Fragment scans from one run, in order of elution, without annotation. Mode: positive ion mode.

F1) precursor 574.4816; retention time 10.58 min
{"peaks": [[323.1866,999],[571.4335,59]]}

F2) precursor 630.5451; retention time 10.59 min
{"peaks": [[371.2085,256],[373.2198,130],[375.2419,223],[377.2589,131],[560.5005,999],[561.5034,474],[567.4800,167],[627.4981,588],[628.4893,318],[628.6163,163]]}

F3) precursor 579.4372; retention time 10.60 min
{"peaks": [[323.1871,999],[324.1913,231],[325.2012,118],[579.4370,502]]}

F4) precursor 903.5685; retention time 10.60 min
{"peaks": [[503.2426,114],[537.2476,186],[538.2556,346],[565.2427,271],[607.2561,177],[625.2661,999],[626.2687,399],[885.5571,273],[886.5624,175],[903.5690,994]]}

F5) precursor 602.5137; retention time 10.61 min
{"peaks": [[133.0737,136],[199.1295,177],[255.1965,186],[301.2028,184],[323.1873,999],[324.1915,248],[343.2146,365],[345.2323,394],[599.4622,989],[600.4703,567]]}

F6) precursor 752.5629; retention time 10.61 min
{"peaks": [[129.0266,98],[203.1600,139],[307.2883,113],[361.2645,999],[362.2680,233],[392.2841,335],[393.2880,110],[611.5386,130],[750.5721,86],[752.5704,150]]}

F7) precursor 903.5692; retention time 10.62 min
{"peaks": [[537.2480,200],[538.2543,407],[565.2430,359],[566.2481,169],[607.2578,199],[625.2662,999],[626.2678,388],[885.5582,304],[886.5567,164],[903.5684,978]]}

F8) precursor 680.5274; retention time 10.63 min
{"peaks": [[360.2774,150],[361.2840,39],[362.2909,41],[383.2458,57],[399.2428,194],[424.2793,326],[425.2834,78],[616.5278,280],[617.5316,134],[680.5264,999]]}

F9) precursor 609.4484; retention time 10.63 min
{"peaks": [[253.1792,42],[353.1987,999],[354.2028,199],[355.2121,101],[607.4349,288],[609.4483,618]]}

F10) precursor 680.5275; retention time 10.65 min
{"peaks": [[360.2784,162],[361.2818,39],[362.2945,36],[399.2441,59],[424.2800,395],[425.2837,86],[426.2839,29],[616.5280,287],[617.5301,162],[680.5278,999]]}

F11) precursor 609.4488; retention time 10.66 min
{"peaks": [[353.1992,999],[354.2023,243],[355.2130,89],[607.4322,277],[609.4481,226]]}

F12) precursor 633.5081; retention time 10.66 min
{"peaks": [[211.1294,38],[253.1813,85],[281.1767,48],[299.1885,39],[377.2582,671],[378.2611,150],[379.2722,239],[380.2752,56],[631.4879,112],[633.5066,999]]}

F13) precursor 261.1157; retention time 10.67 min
{"peaks": [[105.0383,84],[107.0544,67],[119.0562,153],[121.0712,103],[133.0727,67],[135.0912,74],[147.0888,50],[161.1090,220],[259.1047,66],[261.1158,999]]}

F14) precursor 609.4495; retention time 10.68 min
{"peaks": [[353.1994,999],[354.2037,236],[355.2109,56],[607.4323,152],[609.4494,125]]}

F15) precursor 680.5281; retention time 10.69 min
{"peaks": [[360.2784,125],[361.2839,59],[362.2944,49],[424.2787,310],[425.2829,119],[616.5264,322],[617.5314,150],[618.5412,37],[677.5347,31],[680.5280,999]]}

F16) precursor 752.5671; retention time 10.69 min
{"peaks": [[307.2883,50],[361.2651,372],[362.2672,124],[392.2835,133],[469.3108,85],[611.5392,55],[694.5489,192],[695.5416,76],[749.5580,60],[752.5757,999]]}

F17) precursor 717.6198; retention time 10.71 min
{"peaks": [[108.0167,247],[323.1880,100],[334.2999,44],[352.3116,999],[353.3149,243],[398.3007,76],[416.3126,922],[417.3159,270],[418.3131,70]]}

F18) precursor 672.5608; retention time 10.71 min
{"peaks": [[108.0169,218],[334.2992,63],[352.3113,999],[353.3146,266],[398.3014,47],[416.3123,371],[417.3170,114]]}

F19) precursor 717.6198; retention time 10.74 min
{"peaks": [[108.0168,238],[334.2991,47],[352.3121,999],[353.3146,242],[398.3015,76],[416.3127,930],[417.3160,260],[418.3132,72]]}

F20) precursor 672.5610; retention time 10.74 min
{"peaks": [[90.0041,41],[108.0167,216],[334.2992,72],[352.3115,999],[353.3160,238],[398.3016,49],[416.3121,366],[417.3161,107]]}

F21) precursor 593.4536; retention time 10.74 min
{"peaks": [[323.1872,999],[324.1907,195],[590.5184,47],[591.4230,40],[591.5056,46],[593.4526,459]]}

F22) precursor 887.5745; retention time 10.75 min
{"peaks": [[531.2393,81],[559.2347,98],[591.2599,999],[592.2636,424],[593.2635,99],[608.2598,119],[609.2725,467],[610.2748,181],[869.5657,98],[887.5757,243]]}

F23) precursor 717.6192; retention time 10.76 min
{"peaks": [[108.0172,266],[352.3117,999],[353.3151,251],[398.3026,75],[416.3119,934],[417.3168,210],[418.3166,70]]}

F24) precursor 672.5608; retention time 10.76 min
{"peaks": [[108.0172,202],[334.2997,55],[352.3122,999],[353.3157,249],[354.3196,47],[416.3120,302],[417.3161,88]]}

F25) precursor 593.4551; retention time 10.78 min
{"peaks": [[323.1873,999],[324.1903,146],[335.2448,80],[590.4648,52],[590.5217,51],[591.4202,62],[591.4966,109],[593.4493,380]]}

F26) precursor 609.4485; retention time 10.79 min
{"peaks": [[84.9935,13],[353.2013,44],[354.2019,13],[355.2159,18],[357.2127,24],[363.2779,31],[606.5492,21],[607.4294,19],[607.4681,30],[609.4494,999]]}

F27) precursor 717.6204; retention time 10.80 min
{"peaks": [[108.0171,303],[349.1895,230],[352.3116,999],[353.3172,237],[398.3030,103],[416.3130,994],[417.3164,298],[438.2981,72],[715.5496,76],[715.5973,72]]}

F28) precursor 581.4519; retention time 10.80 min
{"peaks": [[280.2496,199],[282.2661,260],[284.2808,270],[323.1865,500],[327.2183,366],[546.5227,520],[564.5316,614],[565.5376,343],[579.4337,225],[581.4543,999]]}

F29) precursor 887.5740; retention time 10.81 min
{"peaks": [[531.2374,112],[549.2477,83],[559.2334,85],[591.2596,999],[592.2632,397],[608.2630,148],[609.2705,485],[610.2737,174],[869.5626,105],[887.5735,255]]}

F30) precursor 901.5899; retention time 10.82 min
{"peaks": [[531.2380,103],[563.2643,120],[591.2598,999],[592.2631,411],[622.2798,87],[623.2869,312],[624.2892,125],[869.5634,178],[870.5668,121],[901.5885,319]]}

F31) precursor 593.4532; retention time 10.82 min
{"peaks": [[149.0714,74],[323.1884,999],[324.1897,252],[341.2001,43],[590.5195,440],[591.4391,46],[591.5223,168],[593.4521,358]]}

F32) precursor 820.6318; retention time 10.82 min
{"peaks": [[184.0519,8],[496.3195,6],[759.5374,17],[817.5984,12],[817.6775,5],[818.6076,15],[820.6308,999]]}

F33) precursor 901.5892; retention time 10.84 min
{"peaks": [[559.2350,103],[563.2639,106],[591.2590,999],[592.2612,427],[607.2548,105],[623.2868,268],[625.2678,175],[869.5632,155],[870.5648,115],[901.5873,286]]}

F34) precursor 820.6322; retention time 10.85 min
{"peaks": [[146.9563,13],[184.0533,12],[496.3174,11],[759.5304,20],[760.5303,16],[817.6016,12],[817.6920,15],[818.6077,23],[818.6854,9],[820.6297,999]]}

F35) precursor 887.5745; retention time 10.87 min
{"peaks": [[531.2369,125],[559.2323,92],[591.2598,999],[592.2632,399],[593.2674,82],[608.2633,145],[609.2707,485],[610.2736,178],[869.5623,95],[887.5737,218]]}

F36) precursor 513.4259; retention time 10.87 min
{"peaks": [[123.0125,32],[181.0686,22],[256.2487,150],[257.2491,30],[281.1166,22],[283.2531,110],[295.1368,21],[356.3775,53],[511.2997,21],[513.4246,999]]}

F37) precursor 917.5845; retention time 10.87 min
{"peaks": [[551.2637,999],[552.2690,520],[553.2695,166],[607.2563,64],[639.2802,501],[640.2855,193],[641.2897,53],[830.5749,126],[831.5764,80],[917.5842,617]]}

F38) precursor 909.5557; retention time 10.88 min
{"peaks": [[537.2244,261],[555.2363,189],[581.2165,127],[587.2653,117],[613.2426,168],[629.2314,101],[631.2539,999],[632.2566,377],[633.2587,102],[909.5555,823]]}

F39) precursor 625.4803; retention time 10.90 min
{"peaks": [[279.2162,81],[309.2076,999],[310.2095,226],[369.2311,105],[565.4586,190],[566.4622,68],[622.0294,246],[623.0346,58],[625.4807,64]]}

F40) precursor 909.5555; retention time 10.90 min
{"peaks": [[537.2248,166],[538.2312,95],[555.2355,170],[556.2374,78],[581.2129,145],[587.2618,112],[613.2450,148],[631.2536,999],[632.2559,379],[909.5567,810]]}

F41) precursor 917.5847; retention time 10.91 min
{"peaks": [[551.2634,999],[552.2676,530],[553.2736,221],[607.2523,111],[638.2677,97],[639.2823,429],[640.2870,143],[641.2690,144],[885.5693,139],[917.5890,599]]}

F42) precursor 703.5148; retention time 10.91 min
{"peaks": [[101.0396,52],[432.2561,44],[447.2464,49],[479.2538,43],[591.3887,184],[592.3909,55],[700.5610,66],[701.5306,62],[701.5733,91],[703.5151,999]]}

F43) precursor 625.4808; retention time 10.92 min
{"peaks": [[279.2151,62],[309.2070,999],[310.2095,254],[369.2308,123],[540.0048,57],[565.4570,287],[566.4611,115],[622.0290,467],[623.0342,171],[625.4841,135]]}

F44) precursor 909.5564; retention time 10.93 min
{"peaks": [[537.2261,228],[538.2261,84],[555.2363,191],[581.2141,124],[587.2631,152],[613.2421,166],[631.2537,999],[632.2580,417],[633.2643,103],[909.5547,957]]}

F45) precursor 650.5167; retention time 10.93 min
{"peaks": [[330.2675,112],[331.2670,25],[332.2808,47],[394.2671,211],[395.1760,52],[395.2699,70],[586.5182,296],[587.5193,112],[588.5270,31],[650.5168,999]]}

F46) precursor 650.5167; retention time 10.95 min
{"peaks": [[330.2666,151],[331.2711,38],[332.2807,52],[394.2675,342],[395.1769,62],[395.2727,77],[586.5171,404],[587.5197,180],[588.5211,33],[650.5173,999]]}

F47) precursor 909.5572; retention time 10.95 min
{"peaks": [[537.2237,237],[538.2283,101],[555.2368,185],[556.2383,86],[581.2155,141],[587.2629,127],[613.2439,176],[631.2543,999],[632.2563,438],[909.5551,809]]}

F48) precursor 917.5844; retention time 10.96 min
{"peaks": [[552.2703,116],[579.2604,373],[580.2642,174],[607.2562,291],[608.2573,124],[639.2817,680],[640.2850,277],[885.5593,465],[886.5591,272],[917.5856,999]]}

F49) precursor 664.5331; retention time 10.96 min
{"peaks": [[279.1094,84],[344.2858,132],[408.2846,295],[409.2875,128],[422.3030,93],[600.5370,203],[601.5350,109],[661.4824,50],[662.5381,73],[664.5354,999]]}

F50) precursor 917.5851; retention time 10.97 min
{"peaks": [[552.2722,135],[565.2442,133],[579.2599,392],[580.2642,202],[607.2555,296],[639.2821,757],[640.2856,300],[885.5581,465],[886.5614,298],[917.5840,999]]}

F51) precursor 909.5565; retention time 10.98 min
{"peaks": [[537.2255,258],[555.2362,251],[581.2167,191],[587.2630,151],[613.2411,243],[628.2424,140],[629.2300,145],[631.2533,999],[632.2556,442],[909.5569,872]]}

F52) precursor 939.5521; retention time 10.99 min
{"peaks": [[555.1854,132],[601.2298,999],[602.2319,478],[603.2306,233],[628.2195,83],[629.2258,183],[630.2269,80],[660.2438,157],[661.2469,97],[879.5309,103]]}

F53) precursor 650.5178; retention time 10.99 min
{"peaks": [[330.2627,92],[394.2662,209],[395.1737,149],[395.2808,117],[396.1791,95],[586.5192,215],[587.5233,76],[647.5121,153],[648.5222,70],[650.5158,999]]}

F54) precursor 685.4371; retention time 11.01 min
{"peaks": [[685.4367,999]]}

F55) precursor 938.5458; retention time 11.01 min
{"peaks": [[555.1868,120],[601.2290,999],[602.2309,502],[603.2307,226],[629.2252,183],[630.2275,91],[660.2437,155],[661.2501,107],[879.5327,96],[938.5461,80]]}

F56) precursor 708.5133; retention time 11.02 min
{"peaks": [[439.1981,169],[495.2621,823],[496.2664,261],[551.3265,999],[552.3302,344],[607.3911,956],[608.3939,432],[663.4545,817],[664.4581,405],[665.4586,91]]}

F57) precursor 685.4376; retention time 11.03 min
{"peaks": [[685.4371,999]]}

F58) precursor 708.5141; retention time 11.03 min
{"peaks": [[439.1974,137],[495.2628,828],[496.2668,263],[551.3271,999],[552.3297,365],[607.3907,911],[608.3943,419],[609.3976,82],[663.4543,743],[664.4578,371]]}

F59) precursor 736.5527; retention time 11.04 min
{"peaks": [[74.0599,44],[416.3073,143],[417.3113,45],[480.3074,218],[481.3113,68],[614.5488,29],[672.5560,241],[673.5576,121],[674.5593,25],[736.5546,999]]}

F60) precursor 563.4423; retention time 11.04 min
{"peaks": [[107.0528,26],[119.0552,34],[131.0571,43],[135.0899,28],[157.0799,31],[173.1100,31],[307.1922,119],[308.1977,32],[561.3852,25],[563.4418,999]]}

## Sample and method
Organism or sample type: Sarcophyton glaucum
Instrument: maXis
Study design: Crude extracts of Sarcophyton soft corals collected around Palau were profiled by LC-MS/MS to explore cembranoid diterpene chemistry. Samples cover two species and genetic clades from several reef sites, alongside reference cembranoid standards and blanks.
Latitude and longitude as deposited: 7.54 N, 134.47 E
Strain: S. glaucum clade F
Material: soft coral crude extract
Setting: West Channel
Extract: dichloromethane-methanol (1:1)
Method: C18 reverse phase, ESI positive, maXis
Study: Sarcophyton coral samples from Palau
